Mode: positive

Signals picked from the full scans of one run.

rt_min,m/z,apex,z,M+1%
14.06,156.995,2.2e1,-,-
14.07,486.120,2.0e1,-,-
14.07,508.196,1.7e1,-,-
14.07,897.433,1.2e1,-,-
14.07,101.968,9.1e0,-,-
14.08,445.130,5.0e1,1,47
14.08,113.016,3.5e1,-,-
14.09,485.117,3.8e1,-,-
14.09,526.442,1.2e1,-,-
14.09,496.170,1.0e1,-,-
14.09,338.349,1.0e1,-,-
14.10,141.986,4.8e1,-,-
14.10,142.992,2.0e1,-,-
14.10,895.426,1.6e1,-,-
14.10,125.970,1.1e1,-,-
14.11,138.983,1.2e1,-,-
14.11,580.588,1.1e1,-,-
14.12,570.453,1.1e1,-,-
14.12,182.192,9.1e0,-,-
14.12,632.617,9.1e0,-,-
14.13,141.962,3.1e1,-,-
14.13,839.505,1.8e1,-,-
14.16,145.959,2.5e1,-,-
14.16,156.999,9.3e0,-,-
14.16,335.159,4.3e1,-,-
14.16,101.074,2.2e1,-,-
14.16,101.011,1.4e1,-,-
14.16,101.511,1.3e1,-,-
14.17,702.546,1.5e1,-,-
14.17,608.615,1.0e1,-,-
14.17,286.911,1.0e1,-,-
14.18,245.889,2.6e1,-,-
14.19,839.496,2.2e1,-,-
14.19,244.893,1.0e1,-,-
14.19,590.573,1.0e1,-,-
14.20,186.989,3.2e1,-,-
14.20,658.529,1.5e1,-,-
14.21,284.914,2.0e1,-,-
14.21,125.970,1.2e1,-,-
14.21,223.995,2.7e1,-,-
14.21,383.196,9.1e0,-,-
14.22,384.194,5.0e1,2,43
14.22,712.472,3.8e1,-,-
14.22,498.322,2.0e1,-,-
14.23,728.508,4.1e1,-,-
14.23,335.269,3.6e1,-,-
14.23,498.329,1.8e1,-,-
14.23,452.425,1.0e1,-,-
14.24,117.967,1.3e1,-,-
14.25,385.198,2.6e1,2,74
14.26,839.508,2.2e1,-,-
14.26,114.016,1.1e1,-,-
14.27,614.492,1.9e1,-,-
14.27,841.501,1.5e1,-,-
14.27,438.394,1.5e1,-,-
14.27,335.171,1.2e1,-,-
14.28,141.001,4.4e1,-,-
14.28,433.251,2.6e1,-,-
14.28,154.981,1.7e1,-,-
14.28,815.418,1.4e1,-,-
14.28,649.418,1.3e1,-,-
14.29,600.418,4.8e1,1,55
14.30,165.998,2.2e1,-,-
14.30,158.969,1.6e1,-,-
14.30,114.021,1.2e1,-,-
14.31,615.420,4.5e1,-,-
14.31,581.397,2.3e1,-,-
14.31,241.891,2.2e1,-,-
14.31,113.969,2.1e1,-,-
14.31,245.889,2.1e1,-,-
14.31,840.513,1.2e1,-,-
14.32,672.429,2.8e1,-,-
14.32,487.362,1.1e1,-,-
14.32,631.413,1.1e1,-,-
14.32,594.596,9.1e0,-,-
14.32,897.423,1.2e1,-,-
14.33,141.962,2.8e1,-,-
14.33,117.963,1.0e1,-,-
14.34,243.891,4.4e1,-,-
14.35,552.571,1.4e1,-,-
14.36,182.969,3.8e1,-,-
14.36,594.611,9.1e0,-,-
14.37,117.966,1.3e1,-,-
14.37,895.423,1.3e1,-,-
14.37,790.593,1.2e1,-,-
14.38,466.437,1.7e1,-,-
14.38,506.487,1.0e1,-,-
14.38,554.562,1.0e1,-,-
14.38,183.971,1.0e1,-,-
14.38,421.342,9.1e0,-,-
14.39,466.282,3.5e1,-,-
14.39,145.958,2.4e1,-,-
14.39,284.917,1.6e1,-,-
14.39,840.544,1.0e1,-,-
14.39,570.464,1.0e1,-,-
14.40,137.970,1.6e1,-,-
14.40,138.978,1.4e1,-,-
14.40,182.195,9.9e0,-,-
14.41,408.364,9.1e0,-,-
14.42,101.072,2.2e1,-,-
14.43,639.144,2.2e1,-,-
14.43,452.404,1.2e1,-,-
14.43,588.564,9.1e0,-,-
14.43,679.428,9.1e0,-,-
14.43,101.508,1.1e1,-,-
14.44,115.967,3.4e1,-,-
14.44,245.884,2.2e1,-,-
14.44,338.349,1.2e1,-,-
14.44,524.530,1.1e1,-,-
14.45,141.962,2.1e1,-,-
14.45,144.987,1.9e1,-,-
14.45,536.196,1.6e1,-,-
14.45,521.247,1.3e1,-,-
14.45,927.250,1.1e1,-,-
14.45,508.490,9.4e0,-,-
14.46,269.103,1.6e1,-,-
14.46,399.317,1.3e1,-,-
14.46,966.579,1.2e1,-,-
14.46,620.623,1.2e1,-,-
14.46,1021.457,1.1e1,-,-
14.47,243.889,4.1e1,-,-
14.47,433.251,1.3e1,-,-
14.48,100.960,1.3e1,-,-
14.48,619.110,1.2e1,-,-
14.48,502.220,1.1e1,-,-
14.48,679.428,9.1e0,-,-
14.49,483.279,4.2e1,-,-
14.49,142.998,2.2e1,-,-
14.49,599.417,1.0e1,-,-
14.49,290.613,3.5e1,-,-
14.49,291.612,1.5e1,-,-
14.50,145.956,2.2e1,-,-
14.50,966.547,1.5e1,-,-
14.50,272.105,1.0e1,-,-
14.51,186.985,3.1e1,-,-
14.51,154.976,1.3e1,-,-
14.51,338.353,1.2e1,-,-
14.52,839.493,1.2e1,-,-
14.52,562.544,1.1e1,-,-
14.52,478.454,1.0e1,-,-
14.53,965.545,3.1e1,-,-
14.53,578.195,2.1e1,-,-
14.53,165.991,2.0e1,-,-
14.53,538.202,2.0e1,-,-
14.53,685.128,1.9e1,-,-
14.53,548.516,1.2e1,-,-
14.54,182.971,3.7e1,-,-
14.55,271.099,4.8e1,-,-
14.55,270.602,2.6e1,-,-
14.55,142.993,1.4e1,-,-
14.55,591.585,9.1e0,-,-
14.56,141.990,3.4e1,-,-
14.56,537.203,3.3e1,-,-
14.56,639.128,2.5e1,-,-
14.56,640.150,1.8e1,-,-
14.56,338.346,1.4e1,-,-
14.56,624.642,1.4e1,-,-
14.56,512.234,1.4e1,-,-
14.57,636.627,1.1e1,-,-
14.57,304.973,1.1e1,-,-
14.57,504.487,1.1e1,-,-
14.58,511.232,1.5e1,-,-
14.58,138.976,1.4e1,-,-
14.58,582.616,1.2e1,-,-
14.60,223.996,2.7e1,-,-
14.60,895.446,1.0e1,-,-
14.60,467.444,9.1e0,-,-
14.60,580.221,9.1e0,-,-
14.60,313.276,9.1e0,-,-
14.61,141.964,2.4e1,-,-
14.61,604.589,1.6e1,-,-
14.61,272.100,1.1e1,-,-
14.62,538.191,1.3e1,-,-
14.62,291.113,9.1e0,-,-
14.63,256.266,4.4e1,-,-
14.63,506.262,3.1e1,-,-
14.63,566.568,1.4e1,-,-
14.63,576.544,1.3e1,-,-
14.64,165.993,2.4e1,-,-
14.64,594.614,1.5e1,-,-
14.65,182.966,3.3e1,-,-
14.65,241.895,2.4e1,-,-
14.65,284.919,2.4e1,-,-
14.65,245.885,2.4e1,-,-
14.65,101.012,1.2e1,-,-
14.65,470.473,1.1e1,-,-
14.65,115.968,2.8e1,-,-
14.65,270.606,2.4e1,-,-
14.65,618.616,1.2e1,-,-
14.65,443.341,1.1e1,-,-
14.66,141.987,4.4e1,-,-
14.66,492.468,1.7e1,-,-
14.66,564.542,1.7e1,-,-
14.66,502.227,1.6e1,-,-
14.66,620.618,1.6e1,-,-
14.66,543.199,1.3e1,-,-
14.66,468.470,1.2e1,-,-
14.66,590.580,1.2e1,-,-
14.67,145.963,3.1e1,-,-
14.67,617.420,2.9e1,1,49
14.67,580.583,1.9e1,-,-
14.67,542.188,1.7e1,-,-
14.68,616.419,2.6e1,-,-
14.68,659.298,1.7e1,-,-
14.68,540.562,1.1e1,-,-
14.69,464.428,1.4e1,-,-
14.69,649.419,9.1e0,-,-
14.70,508.497,1.8e1,-,-
14.70,138.983,1.1e1,-,-
14.70,839.530,1.1e1,-,-
14.70,660.649,9.3e0,-,-
14.71,584.483,1.3e1,-,-
14.71,291.619,1.2e1,-,-
14.71,149.028,1.0e1,-,-
14.71,186.983,4.5e1,-,-
14.71,115.971,2.5e1,-,-
14.71,117.965,1.2e1,-,-
14.71,591.572,9.1e0,-,-
14.72,578.578,1.9e1,-,-
14.72,269.105,1.2e1,-,-
14.73,145.959,3.1e1,-,-
14.74,927.260,1.2e1,-,-
14.74,453.788,1.2e1,-,-
14.74,125.975,9.1e0,-,-
14.75,588.552,1.4e1,-,-
14.75,507.267,1.1e1,-,-
14.76,141.964,2.6e1,-,-
14.76,564.550,1.6e1,-,-
14.76,596.611,1.5e1,-,-
14.76,536.520,1.5e1,-,-
14.76,524.535,1.4e1,-,-
14.76,526.547,1.1e1,-,-
14.76,576.554,2.0e1,-,-
14.76,156.996,1.4e1,-,-
14.76,291.613,1.1e1,-,-
14.76,690.683,9.1e0,-,-
14.76,484.500,9.1e0,-,-
14.77,223.995,2.7e1,-,-
14.77,599.413,1.1e1,-,-
14.78,480.460,1.5e1,-,-
14.79,115.968,2.5e1,-,-
14.79,518.480,1.4e1,-,-
14.79,540.208,1.3e1,-,-
14.79,638.639,1.2e1,-,-
14.79,578.194,1.0e1,-,-
14.80,182.972,4.6e1,-,-
14.80,538.544,2.0e1,-,-
14.80,632.635,1.7e1,-,-
14.81,114.020,1.5e1,-,-
14.82,453.794,1.2e1,-,-
14.82,543.204,1.0e1,-,-
14.82,448.267,2.6e1,-,-
14.82,158.971,1.9e1,-,-
14.82,507.287,1.4e1,-,-
14.82,338.350,1.0e1,-,-
14.83,552.555,2.2e1,-,-
14.83,484.477,1.1e1,-,-
14.83,128.953,1.0e1,-,-
14.84,165.992,2.6e1,-,-
14.84,624.647,1.6e1,-,-
14.84,618.602,1.3e1,-,-
14.84,630.607,1.2e1,-,-
14.84,408.366,1.0e1,-,-
14.85,223.992,3.8e1,-,-
14.85,578.573,2.2e1,-,-
14.85,620.630,2.0e1,-,-
14.85,520.492,2.0e1,-,-
14.85,496.498,1.8e1,-,-
14.85,101.508,1.6e1,-,-
14.85,532.499,1.4e1,-,-
14.85,100.963,9.1e0,-,-
14.86,113.966,2.0e1,-,-
14.86,182.191,1.6e1,-,-
14.86,256.920,1.5e1,-,-
14.86,551.538,1.3e1,-,-
14.86,283.284,1.2e1,-,-
14.87,592.597,2.5e1,-,-
14.87,580.576,2.2e1,-,-
14.87,494.478,1.8e1,-,-
14.87,622.631,1.6e1,-,-
14.87,466.458,1.4e1,-,-
14.87,567.578,9.1e0,-,-
14.87,182.969,4.3e1,-,-
14.87,608.612,1.9e1,-,-
14.87,596.610,1.8e1,-,-
14.88,534.507,1.9e1,-,-
14.88,632.620,1.9e1,-,-
14.88,560.524,1.8e1,-,-
14.88,648.653,1.7e1,-,-
14.89,284.920,3.6e1,-,-
14.89,505.270,2.2e1,-,-
14.89,565.554,1.1e1,-,-
14.90,615.411,1.5e1,-,-
14.90,470.476,1.4e1,-,-
14.90,549.528,1.0e1,-,-
14.90,101.970,1.0e1,-,-
14.90,625.661,9.1e0,-,-
14.91,223.996,3.8e1,-,-
14.91,245.888,2.8e1,-,-
14.91,546.507,1.5e1,-,-
14.91,595.618,1.1e1,-,-
14.91,523.514,1.0e1,-,-
14.91,670.640,9.1e0,-,-
14.91,839.514,9.1e0,-,-
14.92,506.478,2.2e1,-,-
14.92,244.892,1.8e1,-,-
14.92,599.408,1.4e1,-,-
14.92,100.012,3.3e1,-,-
14.92,608.618,2.1e1,-,-
14.92,138.982,1.8e1,-,-
14.92,568.584,1.7e1,-,-
14.92,689.675,9.1e0,-,-
14.93,498.506,2.3e1,-,-
14.93,616.598,1.6e1,-,-
14.93,137.968,1.5e1,-,-
14.93,624.649,1.3e1,-,-
14.93,506.261,9.1e0,-,-
14.94,510.511,2.8e1,-,-
14.94,114.017,1.9e1,-,-
14.94,632.624,1.8e1,1,44
14.94,495.475,1.3e1,-,-
14.94,663.663,1.2e1,-,-
14.94,270.107,1.0e1,-,-
14.94,611.649,1.0e1,-,-
14.94,314.915,1.0e1,-,-
14.95,185.988,1.4e1,-,-
14.95,523.502,1.4e1,-,-
14.96,165.997,2.6e1,-,-
14.96,580.582,2.3e1,-,-
14.96,507.279,2.3e1,-,-
14.96,313.908,1.9e1,-,-
14.96,636.648,1.7e1,-,-
14.96,597.604,1.1e1,-,-
14.96,413.268,1.0e1,-,-
14.97,577.558,1.6e1,-,-
14.97,530.481,1.4e1,-,-
14.97,507.480,1.2e1,-,-
14.97,147.948,9.1e0,-,-
14.98,544.486,1.5e1,-,-
14.98,614.573,1.4e1,-,-
14.98,484.497,1.2e1,-,-
14.98,550.533,3.1e1,-,-
14.98,532.489,2.0e1,-,-
14.98,600.556,1.8e1,-,-
14.98,480.457,1.8e1,-,-
14.98,634.640,1.7e1,-,-
14.98,621.627,1.4e1,-,-
14.99,103.963,1.2e1,-,-
14.99,565.564,1.1e1,-,-
14.99,339.167,1.1e1,-,-
14.99,314.279,1.0e1,-,-
15.00,337.175,4.5e1,-,-
15.00,608.626,2.3e1,-,-
15.00,658.644,1.2e1,-,-
15.00,635.629,1.2e1,-,-
15.00,692.695,9.1e0,-,-
15.01,562.552,2.7e1,-,-
15.01,156.996,2.4e1,-,-
15.01,622.638,2.3e1,-,-
15.01,628.585,1.6e1,-,-
15.01,101.972,1.1e1,-,-
15.01,639.153,1.0e1,-,-
15.02,101.073,3.9e1,-,-
15.02,610.634,2.2e1,-,-
15.02,540.548,1.8e1,-,-
15.02,480.469,1.7e1,-,-
15.02,466.447,1.7e1,-,-
15.02,549.535,1.4e1,-,-
15.02,706.719,1.0e1,-,-
15.02,111.974,9.1e0,-,-
15.03,456.471,1.5e1,-,-
15.03,484.489,1.5e1,-,-
15.03,109.521,1.5e1,-,-
15.03,672.631,1.5e1,-,-
15.03,760.584,1.1e1,-,-
15.03,601.549,1.0e1,-,-
15.03,492.456,1.5e1,-,-
15.03,187.989,1.2e1,-,-
15.03,149.025,1.0e1,-,-
15.04,284.919,3.3e1,-,-
15.04,508.498,2.5e1,-,-
15.04,313.913,2.2e1,-,-
15.04,620.614,2.1e1,-,-
15.04,498.514,2.1e1,-,-
15.04,575.538,1.8e1,-,-
15.04,505.257,1.6e1,-,-
15.04,101.966,1.3e1,-,-
15.04,607.599,1.3e1,-,-
15.04,690.706,1.3e1,-,-
15.04,556.598,1.2e1,-,-
15.04,619.612,1.0e1,-,-
15.04,110.522,9.1e0,-,-
15.05,144.986,4.5e1,-,-
15.05,541.220,1.8e1,-,-
15.05,603.590,1.8e1,-,-
15.05,561.520,1.1e1,-,-
15.06,241.891,4.2e1,-,-
15.06,548.527,2.2e1,-,-
15.06,560.526,1.9e1,-,-
15.06,154.973,1.5e1,-,-
